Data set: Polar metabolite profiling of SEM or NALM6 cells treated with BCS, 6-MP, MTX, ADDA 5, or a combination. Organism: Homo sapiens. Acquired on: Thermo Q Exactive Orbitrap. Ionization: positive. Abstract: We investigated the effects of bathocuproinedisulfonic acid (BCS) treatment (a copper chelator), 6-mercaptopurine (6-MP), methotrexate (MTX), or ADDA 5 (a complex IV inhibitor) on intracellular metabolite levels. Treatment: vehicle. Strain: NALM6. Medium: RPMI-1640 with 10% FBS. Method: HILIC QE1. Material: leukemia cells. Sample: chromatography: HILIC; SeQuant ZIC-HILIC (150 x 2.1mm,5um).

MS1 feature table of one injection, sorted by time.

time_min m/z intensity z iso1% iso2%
3.07 224.102 7.0e5 - - -
3.07 479.945 6.3e5 - - -
3.07 482.905 5.9e5 - - -
3.07 150.055 5.1e5 - - -
3.07 468.903 5.0e5 - - -
3.07 874.923 4.5e5 - - -
3.07 875.918 4.4e5 - - -
3.07 184.108 4.0e5 - - -
3.07 184.084 3.2e5 - - -
3.07 79.024 2.7e5 - - -
3.07 342.129 2.6e5 - - -
3.07 184.080 2.6e5 - - -
3.07 121.039 2.1e5 - - -
3.07 192.086 2.1e5 - - -
3.07 240.086 1.8e5 - - -
3.07 274.092 1.8e5 - - -
3.07 357.129 1.8e5 - - -
3.07 383.073 1.7e5 - - -
3.07 354.129 1.6e5 - - -
3.07 354.119 1.6e5 - - -
3.07 150.102 1.3e5 - - -
3.10 202.107 3.3e5 - - -
3.10 97.076 2.3e5 - - -
3.10 124.101 1.9e5 - - -
3.10 161.082 1.8e5 - - -
3.10 117.102 1.7e5 - - -
3.12 112.050 9.3e5 - - -
3.12 124.125 4.6e5 - - -
3.12 131.085 1.3e5 - - -
3.15 316.041 2.9e5 - - -
3.18 139.074 8.9e5 - - -
3.18 163.097 6.1e5 - - -
3.18 124.098 3.0e5 - - -
3.18 202.180 2.5e5 - - -
3.18 211.053 2.4e5 - - -
3.18 460.041 2.3e5 - - -
3.18 338.157 2.1e5 - - -
3.18 484.253 2.0e5 - - -
3.18 228.086 1.9e5 - - -
3.20 185.099 6.4e5 - - -
3.20 185.078 4.0e5 - - -
3.20 217.082 1.6e5 - - -
3.23 185.103 9.5e5 - - -
3.23 214.090 9.0e5 - - -
3.23 211.088 8.5e5 - - -
3.23 169.060 7.9e5 - - -
3.23 329.097 7.6e5 - - -
3.23 846.904 5.8e5 - - -
3.23 478.952 5.7e5 - - -
3.23 193.077 5.5e5 - - -
3.23 594.040 5.3e5 - - -
3.23 185.024 5.0e5 - - -
3.23 154.073 4.4e5 - - -
3.23 378.075 4.4e5 - - -
3.23 229.118 4.3e5 - - -
3.23 185.105 3.6e5 - - -
3.23 724.526 3.4e5 - - -
3.23 242.113 3.4e5 - - -
3.23 257.094 3.0e5 - - -
3.23 207.074 2.9e5 - - -
3.23 790.621 2.9e5 - - -
3.23 453.161 2.7e5 - - -
3.23 263.069 2.6e5 - - -
3.23 167.074 2.6e5 - - -
3.23 108.068 2.3e5 - - -
3.23 445.177 2.3e5 - - -
3.23 215.138 2.2e5 - - -
3.23 187.071 2.1e5 - - -
3.23 198.087 2.0e5 - - -
3.23 421.334 1.9e5 - - -
3.23 296.087 1.7e5 - - -
3.23 210.092 1.5e5 - - -
3.26 353.116 7.1e5 - - -
3.26 289.065 5.0e5 - - -
3.26 200.102 4.5e5 - - -
3.26 744.588 3.9e5 - - -
3.26 285.107 3.7e5 - - -
3.26 434.101 3.1e5 - - -
3.26 255.060 2.1e5 - - -
3.26 770.602 2.0e5 - - -
3.26 303.071 1.8e5 - - -
3.26 147.091 1.6e5 - - -
3.26 110.071 1.1e5 - - -
3.28 126.055 8.2e5 - - -
3.28 185.081 7.1e5 - - -
3.28 246.060 6.9e5 - - -
3.28 747.608 4.6e5 - - -
3.28 133.076 4.3e5 - - -
3.28 293.076 4.3e5 - - -
3.28 270.096 4.1e5 - - -
3.28 119.060 4.1e5 - - -
3.28 311.087 3.9e5 - - -
3.28 396.198 3.6e5 - - -
3.28 185.157 3.6e5 - - -
3.28 563.052 3.6e5 - - -
3.28 162.102 3.0e5 - - -
3.28 128.070 2.4e5 - - -
3.28 365.091 2.4e5 - - -
3.28 413.021 1.9e5 - - -
3.28 116.070 1.8e5 - - -
